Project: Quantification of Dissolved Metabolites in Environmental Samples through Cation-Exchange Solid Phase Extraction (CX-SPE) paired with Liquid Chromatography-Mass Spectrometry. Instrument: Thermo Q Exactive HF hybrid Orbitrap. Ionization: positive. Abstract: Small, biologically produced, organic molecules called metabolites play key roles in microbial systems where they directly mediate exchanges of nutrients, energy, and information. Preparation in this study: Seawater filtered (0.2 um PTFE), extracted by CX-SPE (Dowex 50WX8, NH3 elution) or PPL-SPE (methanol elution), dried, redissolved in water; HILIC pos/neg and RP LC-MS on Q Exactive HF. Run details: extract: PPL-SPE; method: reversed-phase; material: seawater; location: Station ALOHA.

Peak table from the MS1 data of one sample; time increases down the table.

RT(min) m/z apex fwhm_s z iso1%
1.53 307.187 8.0e4 3 - -
1.53 132.004 7.4e4 144 - -
1.53 397.113 7.0e4 16 - -
1.53 372.223 1.8e5 4 - -
1.53 418.265 1.2e5 5 - -
1.53 148.112 1.1e5 4 - -
1.53 201.110 9.1e4 3 - -
1.53 179.128 7.8e4 2 - -
1.53 195.123 7.1e4 4 - -
1.54 308.170 1.5e5 5 - -
1.54 293.150 1.3e5 4 - -
1.54 395.189 1.2e5 5 - -
1.54 194.154 1.2e5 4 - -
1.54 103.076 1.1e5 3 - -
1.54 166.123 8.7e4 3 - -
1.54 195.149 8.2e4 2 - -
1.54 182.154 8.2e4 6 - -
1.54 286.129 8.1e4 44 - -
1.54 262.050 8.0e4 59 - -
1.54 376.160 7.5e4 50 - -
1.54 273.145 6.9e4 2 - -
1.54 294.170 6.7e4 8 - -
1.54 223.118 4.0e5 3 - -
1.54 170.081 7.8e4 6 - -
1.54 206.154 7.3e4 33 - -
1.54 304.103 6.8e4 5 - -
1.54 266.102 6.6e4 17 - -
1.55 203.091 1.5e5 3 - -
1.56 169.084 3.2e5 3 - -
1.56 246.134 7.7e4 13 - -
1.56 192.102 6.4e4 7 - -
1.56 147.102 2.6e5 3 - -
1.56 168.102 1.3e5 13 - -
1.56 192.160 1.2e5 3 - -
1.56 391.237 9.5e4 5 - -
1.56 370.207 9.5e4 2 - -
1.56 273.097 6.6e4 4 - -
1.57 309.108 3.3e5 4 - -
1.57 115.076 2.7e5 4 - -
1.57 430.265 7.6e4 3 - -
1.57 194.175 3.4e5 3 - -
1.57 377.178 1.5e5 5 - -
1.57 184.170 1.4e5 6 - -
1.57 310.186 1.3e5 3 - -
1.57 181.085 1.0e5 7 - -
1.58 141.091 4.8e5 4 - -
1.58 149.117 4.1e5 4 - -
1.58 113.096 3.6e5 3 - -
1.58 305.171 9.3e4 2 - -
1.58 504.302 8.6e4 5 - -
1.58 239.139 8.5e4 10 - -
1.58 131.107 8.1e4 3 - -
1.59 236.128 7.1e4 5 - -
1.59 200.128 6.8e4 14 - -
1.59 411.270 1.6e5 3 - -
1.59 197.117 8.4e4 3 - -
1.60 190.065 1.0e5 2 - -
1.60 233.976 1.0e5 3 - -
1.60 216.123 1.0e5 5 - -
1.60 346.150 9.5e4 70 - -
1.60 203.977 9.1e4 3 - -
1.60 158.118 8.8e4 6 - -
1.60 325.092 6.8e4 5 - -
1.60 235.974 1.1e5 3 - -
1.60 205.975 1.0e5 2 - -
1.60 415.124 6.6e4 2 - -
1.61 173.071 1.4e5 3 - -
1.61 138.091 1.4e5 6 - -
1.61 211.096 7.5e4 9 - -
1.61 233.121 7.3e4 2 - -
1.61 185.117 7.0e4 17 - -
1.61 356.134 1.1e5 46 - -
1.61 354.119 8.9e4 50 - -
1.61 208.097 8.5e4 7 - -
1.61 270.170 7.3e4 3 - -
1.61 418.171 6.7e4 10 - -
1.61 209.118 6.5e4 3 - -
1.62 276.144 9.9e4 31 - -
1.62 144.102 8.3e4 13 - -
1.62 446.166 7.0e4 46 - -
1.62 143.107 6.8e4 3 - -
1.62 413.108 6.6e4 13 - -
1.62 374.145 1.2e5 70 - -
1.62 388.160 1.1e5 82 - -
1.62 348.165 7.2e4 19 - -
1.62 428.119 6.7e4 9 - -
1.62 145.000 6.5e4 3 - -
1.63 167.118 1.5e5 3 - -
1.63 297.145 1.5e5 50 - -
1.63 138.055 8.8e4 6 - -
1.63 431.260 7.7e4 4 - -
1.63 195.113 7.7e4 6 - -
1.63 136.073 4.3e5 3 - -
1.63 404.249 1.8e5 3 - -
1.63 196.170 1.3e5 6 - -
1.63 181.086 9.9e4 7 - -
1.63 316.139 9.8e4 49 - -
1.63 200.973 9.6e4 176 - -
1.63 227.175 9.3e4 3 - -
1.63 115.089 9.3e4 3 - -
1.63 298.129 8.4e4 39 - -
1.63 398.145 7.5e4 75 - -
1.63 263.139 7.0e4 5 - -
1.63 177.112 7.0e4 2 - -
1.63 426.140 6.9e4 3 - -
1.63 243.087 6.8e4 5 - -
1.63 312.144 6.7e4 8 - -
1.63 228.232 6.6e4 4 - -
1.63 358.186 6.4e4 3 - -
1.64 161.065 4.2e5 3 - -
1.64 414.233 1.4e5 4 - -
1.64 232.120 1.1e5 14 - -
1.64 367.128 1.0e5 3 - -
1.64 96.081 1.0e5 4 - -
1.64 343.103 9.6e4 35 - -
1.64 385.113 9.1e4 19 - -
1.64 179.070 8.6e4 13 - -
1.64 220.133 8.6e4 24 - -
1.64 185.559 7.7e4 17 - -
1.64 342.155 7.6e4 61 - -
1.64 386.181 6.8e4 5 - -
1.64 195.123 6.7e4 6 - -
1.64 341.087 6.5e4 3 - -
1.64 371.134 6.4e4 8 - -
1.64 180.990 6.3e4 5 - -
1.64 371.097 6.3e4 11 - -
1.64 268.118 2.0e5 3 - -
1.64 159.149 1.3e5 3 - -
1.64 414.140 1.0e5 65 - -
1.64 214.906 8.3e4 10 - -
1.64 165.055 6.7e4 2 - -
1.65 321.131 3.1e5 4 - -
1.65 360.165 1.0e5 45 - -
1.65 288.144 8.2e4 39 - -
1.65 370.150 8.0e4 56 - -
1.65 241.107 6.8e4 13 - -
1.66 295.092 9.6e4 4 - -
1.66 436.216 9.2e4 5 - -
1.66 213.111 9.0e4 9 - -
1.66 180.102 7.7e4 8 - -
1.66 236.985 7.2e4 85 - -
1.66 335.124 7.1e4 25 - -
1.66 131.930 6.7e4 92 - -
1.66 360.223 3.3e5 5 1 19
1.66 386.145 1.1e5 62 - -
1.66 249.160 8.7e4 3 - -
1.66 174.091 8.3e4 3 - -
1.66 304.176 7.7e4 40 - -
1.66 311.113 7.6e4 73 - -
1.66 301.139 6.9e4 4 - -
1.66 271.118 6.6e4 11 - -
1.67 353.123 8.9e4 78 - -
1.67 388.254 7.2e4 3 - -
1.67 329.123 6.4e4 51 - -
1.67 183.065 8.8e4 22 - -
1.67 152.071 8.1e4 16 - -
1.67 279.144 7.6e4 3 - -
1.67 155.994 7.1e4 20 - -
1.67 129.020 6.4e4 10 - -
1.68 253.165 1.2e5 3 - -
1.68 170.081 6.9e4 5 - -
1.68 460.145 6.4e4 22 - -
1.68 127.039 1.3e5 4 - -
1.68 275.147 1.1e5 4 - -
1.68 168.054 9.7e4 3 - -
1.68 444.150 9.6e4 58 - -
1.68 173.081 7.6e4 8 - -
1.68 335.110 7.5e4 3 - -
1.68 228.160 7.0e4 3 - -
1.68 368.134 6.7e4 58 - -
1.68 367.102 6.6e4 31 - -
1.69 139.087 1.4e5 5 - -
1.69 347.168 1.2e5 5 - -
1.69 326.124 1.1e5 71 - -
1.69 165.077 7.9e4 2 - -
1.69 92.523 7.0e4 6 - -
1.69 194.081 6.3e4 4 - -
1.69 140.071 1.2e5 4 - -
1.69 262.129 1.1e5 3 - -
1.69 226.107 1.1e5 9 - -
1.69 302.196 9.2e4 3 - -
1.69 116.107 8.7e4 10 - -
1.70 111.044 2.8e5 4 - -
1.70 182.081 2.0e5 3 - -
1.70 482.227 1.1e5 3 - -
1.70 227.139 7.1e4 2 - -
1.70 334.186 6.5e4 3 - -
1.70 307.187 6.4e4 2 - -
1.71 192.138 4.3e5 4 - -
1.71 141.055 2.2e5 3 - -
1.71 311.160 1.3e5 6 - -
1.72 294.064 1.3e5 3 - -
1.72 319.129 9.7e4 3 - -
1.72 289.126 8.9e4 3 - -
1.72 161.081 8.6e4 2 - -
1.72 225.110 7.8e4 3 - -
1.72 409.255 7.2e4 3 - -
1.72 203.091 6.8e4 2 - -
1.72 233.129 6.3e4 2 - -
1.72 269.102 9.8e4 19 - -
